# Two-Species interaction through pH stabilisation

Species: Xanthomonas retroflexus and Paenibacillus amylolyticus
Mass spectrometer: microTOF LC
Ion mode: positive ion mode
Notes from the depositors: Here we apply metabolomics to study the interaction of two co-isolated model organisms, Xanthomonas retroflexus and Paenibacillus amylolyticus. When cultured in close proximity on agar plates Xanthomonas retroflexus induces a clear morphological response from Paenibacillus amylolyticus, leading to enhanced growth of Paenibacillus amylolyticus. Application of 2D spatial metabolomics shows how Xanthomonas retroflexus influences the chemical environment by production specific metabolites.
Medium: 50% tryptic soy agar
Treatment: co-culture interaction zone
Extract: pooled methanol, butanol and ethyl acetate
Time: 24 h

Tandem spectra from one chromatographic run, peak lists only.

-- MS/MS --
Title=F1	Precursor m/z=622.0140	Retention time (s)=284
mass/charge  RelativeIntensity
269.9447  15
289.9486  10
290.9287  10
309.9532  9
331.9590  21
353.9565  9
393.9683  31
413.9779  23
415.9681  13
455.9882  17
475.9905  24
477.9890  33
540.0079  100
558.0157  24

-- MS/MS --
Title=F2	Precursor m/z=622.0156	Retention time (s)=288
mass/charge  RelativeIntensity
189.0913  12
289.9499  14
290.9294  10
331.9536  11
351.9594  15
393.9706  30
413.9787  21
415.9695  14
455.9888  22
475.9885  27
477.9857  37
540.0055  100
541.0123  10
558.0146  28

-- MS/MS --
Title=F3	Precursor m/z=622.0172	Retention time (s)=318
mass/charge  RelativeIntensity
269.9388  9
289.9451  11
290.9323  10
331.9575  17
351.9622  16
393.9707  27
413.9769  24
415.9739  17
455.9927  20
475.9976  22
477.9902  47
540.0071  100
541.0089  11
558.0161  25

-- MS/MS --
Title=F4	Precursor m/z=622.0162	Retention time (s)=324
mass/charge  RelativeIntensity
125.9942  11
269.9399  10
289.9485  13
331.9548  17
351.9594  10
393.9728  18
413.9765  21
415.9724  19
455.9913  19
475.9985  24
477.9905  38
540.0085  100
541.0110  10
558.0182  26

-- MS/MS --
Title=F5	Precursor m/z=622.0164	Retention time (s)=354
mass/charge  RelativeIntensity
267.9442  21
289.9491  19
331.9582  31
351.9663  11
373.9698  11
393.9752  37
413.9762  23
415.9707  27
455.9857  31
475.9948  23
477.9883  50
540.0060  100
541.0117  28
558.0140  46

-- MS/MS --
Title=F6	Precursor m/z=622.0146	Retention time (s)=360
mass/charge  RelativeIntensity
269.9419  14
287.9506  11
289.9480  18
331.9545  20
351.9658  14
352.9406  12
393.9734  34
413.9801  20
415.9781  20
455.9879  24
475.9933  26
477.9886  56
540.0048  100
558.0209  45

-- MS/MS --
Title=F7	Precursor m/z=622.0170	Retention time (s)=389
mass/charge  RelativeIntensity
269.9423  16
287.9507  14
289.9500  17
331.9552  24
351.9596  16
393.9706  38
413.9779  29
415.9722  14
455.9869  19
475.9943  22
477.9860  52
540.0063  100
541.0129  14
558.0120  41

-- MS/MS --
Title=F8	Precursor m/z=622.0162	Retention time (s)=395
mass/charge  RelativeIntensity
290.9311  14
329.9646  12
331.9589  21
351.9609  17
353.9494  15
393.9683  38
413.9778  14
415.9681  18
455.9843  23
475.9920  21
477.9913  49
540.0047  100
541.0095  17
558.0165  39

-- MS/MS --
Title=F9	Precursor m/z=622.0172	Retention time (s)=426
mass/charge  RelativeIntensity
248.9160  2
267.9440  2
269.9373  2
331.9532  2
351.9641  2
393.9727  4
413.9781  3
455.9819  3
475.9921  4
477.9877  6
540.0054  16
541.0065  2
558.0139  5
622.0262  100

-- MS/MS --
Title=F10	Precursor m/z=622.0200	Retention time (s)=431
mass/charge  RelativeIntensity
247.9343  11
289.9485  14
311.9514  12
331.9577  17
351.9608  15
393.9734  28
413.9813  16
415.9737  26
455.9883  14
475.9936  28
477.9904  44
540.0052  100
541.0078  10
558.0192  31

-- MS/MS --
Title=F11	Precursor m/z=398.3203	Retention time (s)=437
mass/charge  RelativeIntensity
98.0612  5
128.0735  4
138.1307  11
156.0688  4
166.1253  4
184.1356  25
185.1388  3
212.1299  3
230.1439  2
284.2650  4
352.3229  100
353.3259  32
354.3318  3

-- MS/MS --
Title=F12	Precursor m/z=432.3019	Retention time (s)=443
mass/charge  RelativeIntensity
120.0847  5
172.1140  17
182.1038  4
200.1087  14
218.1207  51
219.1221  8
246.1156  10
264.1245  5
284.2619  3
386.3070  100
387.3102  29

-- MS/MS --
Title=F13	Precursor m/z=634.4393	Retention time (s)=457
mass/charge  RelativeIntensity
121.0683  12
133.0883  11
147.0873  5
149.1022  6
165.0926  11
177.1167  8
209.1183  9
221.1477  5
247.2063  100
248.2111  15
273.2256  9
291.2351  91
292.2357  26

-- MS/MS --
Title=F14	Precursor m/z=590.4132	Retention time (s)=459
mass/charge  RelativeIntensity
119.0568  5
121.0682  11
133.0905  11
135.0858  6
147.0840  18
149.1026  9
163.1118  5
165.0939  13
177.1143  14
209.1196  10
247.2091  100
248.2122  17
291.2354  88
292.2401  18

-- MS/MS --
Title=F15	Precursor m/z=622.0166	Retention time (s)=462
mass/charge  RelativeIntensity
247.9332  14
287.9515  14
329.9625  15
331.9555  29
351.9684  20
393.9689  34
413.9761  28
415.9745  27
455.9835  29
475.9926  31
477.9885  55
540.0092  100
541.0067  20
558.0223  31

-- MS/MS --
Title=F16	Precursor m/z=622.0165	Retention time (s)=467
mass/charge  RelativeIntensity
227.9270  8
248.9735  9
289.9474  15
331.9586  21
351.9677  9
393.9720  24
413.9819  12
415.9727  10
455.9899  19
475.9981  19
477.9912  29
540.0083  100
541.0130  8
558.0189  39

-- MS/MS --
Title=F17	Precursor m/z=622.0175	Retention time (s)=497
mass/charge  RelativeIntensity
274.9298  13
289.9435  14
331.9558  16
351.9612  22
393.9691  24
413.9768  30
415.9714  17
455.9894  21
457.9871  13
475.9906  30
477.9880  41
540.0048  100
558.0206  23

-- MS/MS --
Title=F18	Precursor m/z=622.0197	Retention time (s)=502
mass/charge  RelativeIntensity
269.9384  15
287.9527  16
331.9561  18
351.9608  22
373.9691  14
393.9724  34
413.9792  24
415.9751  13
455.9953  27
475.9937  39
477.9892  50
540.0070  100
541.0088  18
558.0199  31

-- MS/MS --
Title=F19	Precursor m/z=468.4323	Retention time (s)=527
mass/charge  RelativeIntensity
102.0938  7
311.2971  83
312.2999  13
328.3221  16
329.3294  5
368.3547  100
369.3565  18
370.3582  4

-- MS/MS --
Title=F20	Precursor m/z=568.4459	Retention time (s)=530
mass/charge  RelativeIntensity
102.0921  6
123.1210  4
311.2958  29
312.2992  8
328.3178  4
368.3539  100
369.3555  24
370.3611  4
394.3687  7

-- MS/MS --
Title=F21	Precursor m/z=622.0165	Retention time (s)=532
mass/charge  RelativeIntensity
269.9395  13
289.9449  10
290.9306  10
331.9583  20
351.9643  14
393.9708  26
413.9762  28
415.9735  10
455.9876  35
475.9922  30
477.9871  47
540.0074  100
541.0122  11
558.0187  39

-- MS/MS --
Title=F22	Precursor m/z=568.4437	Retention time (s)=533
mass/charge  RelativeIntensity
102.0937  4
123.1204  6
311.2972  36
312.2975  5
328.3243  2
368.3546  100
369.3573  29
370.3616  3
394.3700  6

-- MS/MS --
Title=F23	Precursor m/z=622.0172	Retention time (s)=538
mass/charge  RelativeIntensity
269.9370  10
291.9426  10
331.9567  21
393.9775  20
395.9675  10
413.9758  12
415.9737  15
455.9849  20
457.9836  10
475.9971  27
477.9865  32
540.0068  100
541.0096  16
558.0166  30

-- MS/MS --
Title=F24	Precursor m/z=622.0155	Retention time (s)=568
mass/charge  RelativeIntensity
289.9476  15
290.9321  13
331.9547  21
351.9616  18
393.9719  39
413.9807  19
415.9729  21
455.9833  24
457.9852  12
475.9967  30
477.9895  47
540.0054  100
541.0087  15
558.0172  34

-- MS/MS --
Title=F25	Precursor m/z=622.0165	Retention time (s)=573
mass/charge  RelativeIntensity
269.9420  16
274.9321  12
289.9495  15
331.9568  19
351.9707  17
393.9707  23
413.9749  16
415.9735  27
455.9868  22
475.9978  23
477.9881  57
540.0068  100
541.0078  12
558.0175  23

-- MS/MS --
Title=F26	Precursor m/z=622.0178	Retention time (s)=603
mass/charge  RelativeIntensity
269.9407  22
289.9419  13
291.9406  12
331.9514  20
351.9639  13
393.9740  51
413.9784  20
415.9787  17
455.9859  13
457.9825  13
475.9969  26
477.9865  44
540.0067  100
558.0190  41

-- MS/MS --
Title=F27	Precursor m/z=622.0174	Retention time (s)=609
mass/charge  RelativeIntensity
289.9480  15
331.9519  19
393.9699  22
413.9764  29
415.9719  16
455.9807  33
457.9847  11
475.9938  26
477.9888  45
540.0050  100
541.0136  15
558.0170  23
619.0968  24
620.0985  24

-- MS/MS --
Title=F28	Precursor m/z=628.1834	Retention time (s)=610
mass/charge  RelativeIntensity
207.0350  15
223.0662  43
224.0660  10
225.0468  35
267.0017  25
281.0530  36
285.0113  45
299.0624  51
300.0650  11
341.0186  16
355.0711  100
356.0718  37
357.0682  18
359.0301  23

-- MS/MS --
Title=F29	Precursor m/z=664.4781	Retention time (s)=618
mass/charge  RelativeIntensity
109.1025  5
268.2635  10
299.2625  9
521.4558  26
522.4548  13
523.4722  100
524.4741  31
525.4769  9

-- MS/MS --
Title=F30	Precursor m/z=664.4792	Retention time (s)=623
mass/charge  RelativeIntensity
109.1023  4
207.2128  7
225.2260  7
268.2655  17
299.2590  12
521.4563  30
522.4530  10
523.4720  100
524.4744  30
525.4776  9

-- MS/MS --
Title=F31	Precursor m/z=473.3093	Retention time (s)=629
mass/charge  RelativeIntensity
249.0714  19
305.1309  46
306.1357  10
361.1944  100
362.1949  19
363.1972  3
417.2578  11
418.2618  4

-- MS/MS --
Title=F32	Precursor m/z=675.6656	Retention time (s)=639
mass/charge  RelativeIntensity
111.1165  4
135.1190  4
149.1363  5
212.2027  4
240.2358  4
268.2650  4
282.2788  4
303.3060  22
304.3098  5
321.3176  32
322.3211  7
338.3447  100
339.3477  26
535.4719  4

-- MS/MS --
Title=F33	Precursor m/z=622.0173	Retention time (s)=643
mass/charge  RelativeIntensity
269.9419  11
274.9356  12
289.9454  16
331.9554  16
351.9637  14
353.9643  11
393.9748  42
413.9760  24
415.9765  19
455.9871  32
475.9975  27
477.9895  31
540.0073  100
558.0165  35

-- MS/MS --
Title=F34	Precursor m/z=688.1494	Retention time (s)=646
mass/charge  RelativeIntensity
223.0655  35
225.0488  22
267.0013  19
281.0525  22
285.0115  40
299.0621  32
341.0198  40
355.0712  100
356.0715  41
357.0686  27
359.0311  67
360.0327  23
361.0266  21
547.4719  30

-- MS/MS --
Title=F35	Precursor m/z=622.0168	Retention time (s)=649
mass/charge  RelativeIntensity
289.9464  12
290.9345  10
291.9371  10
331.9533  22
351.9640  13
393.9720  28
413.9766  28
415.9689  18
455.9882  27
475.9976  27
477.9908  38
540.0060  100
541.0078  15
558.0156  32

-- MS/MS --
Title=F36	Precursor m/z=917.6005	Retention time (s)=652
mass/charge  RelativeIntensity
203.1070  7
259.1719  100
260.1755  20
261.1739  4
415.1761  13
416.1785  3
471.2378  14
472.2487  3
527.3020  9
528.2990  5
563.2285  3
619.2951  3

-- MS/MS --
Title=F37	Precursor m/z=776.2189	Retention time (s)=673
mass/charge  RelativeIntensity
223.0659  28
225.0460  17
267.0009  14
281.0535  28
285.0109  29
299.0633  45
341.0193  21
355.0711  100
356.0719  35
357.0688  15
359.0301  39
360.0308  11
371.1022  13
429.0875  14

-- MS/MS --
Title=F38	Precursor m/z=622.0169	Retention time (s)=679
mass/charge  RelativeIntensity
289.9470  14
290.9244  14
331.9559  15
335.2200  26
385.2016  19
393.9695  37
413.9813  24
415.9749  14
455.9847  22
475.9988  17
477.9886  36
511.2616  16
540.0058  100
558.0183  33

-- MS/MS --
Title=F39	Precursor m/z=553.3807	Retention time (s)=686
mass/charge  RelativeIntensity
263.1999  6
312.1742  4
313.1831  100
314.1841  22
315.1824  4

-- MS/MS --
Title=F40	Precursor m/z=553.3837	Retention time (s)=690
mass/charge  RelativeIntensity
263.2039  6
312.1762  3
313.1845  100
314.1856  14
315.1823  8
551.3824  4

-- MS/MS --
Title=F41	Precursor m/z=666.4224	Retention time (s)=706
mass/charge  RelativeIntensity
306.1276  5
362.1901  11
418.2509  42
474.3118  100
475.3150  18
530.3749  92
531.3787  12
586.4359  29
587.4361  6

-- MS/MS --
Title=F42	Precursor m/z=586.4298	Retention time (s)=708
mass/charge  RelativeIntensity
250.0647  3
282.1612  2
306.1266  9
324.2110  3
362.1881  21
363.1910  6
418.2498  46
419.2525  10
474.3109  100
475.3142  34
476.3172  5
530.3730  32
531.3774  12
586.4354  4

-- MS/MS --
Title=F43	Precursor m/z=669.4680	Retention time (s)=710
mass/charge  RelativeIntensity
306.1265  2
324.2108  4
362.1879  10
363.1895  2
418.2507  29
419.2554  8
474.3103  100
475.3152  38
476.3196  5
530.3724  79
531.3766  27
532.3772  5
586.4355  31
587.4388  13

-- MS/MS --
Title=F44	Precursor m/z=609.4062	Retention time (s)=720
mass/charge  RelativeIntensity
369.2141  6
441.2258  4
609.4149  100

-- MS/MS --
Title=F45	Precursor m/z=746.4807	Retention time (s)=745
mass/charge  RelativeIntensity
383.1474  9
439.2048  36
440.2077  11
495.2663  87
496.2727  25
497.2719  6
551.3317  100
552.3337  38
553.3353  7
607.3941  64
608.3960  25
609.3931  5
663.4619  17
664.4659  10

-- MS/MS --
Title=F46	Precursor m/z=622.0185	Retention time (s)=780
mass/charge  RelativeIntensity
331.9499  5
393.9755  6
413.9742  5
455.9847  8
475.9930  8
477.9911  6
540.0045  15
558.0156  7
622.0263  100

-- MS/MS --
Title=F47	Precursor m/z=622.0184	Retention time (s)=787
mass/charge  RelativeIntensity
393.9688  50
413.9767  43
475.9841  36
477.9921  59
540.0065  100
558.0197  34

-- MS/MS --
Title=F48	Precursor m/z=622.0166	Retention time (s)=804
mass/charge  RelativeIntensity
269.9394  15
289.9453  17
309.9542  12
331.9543  20
351.9641  14
353.9582  12
393.9731  29
413.9795  17
415.9736  19
455.9898  25
475.9931  25
477.9912  41
540.0059  100
558.0172  38
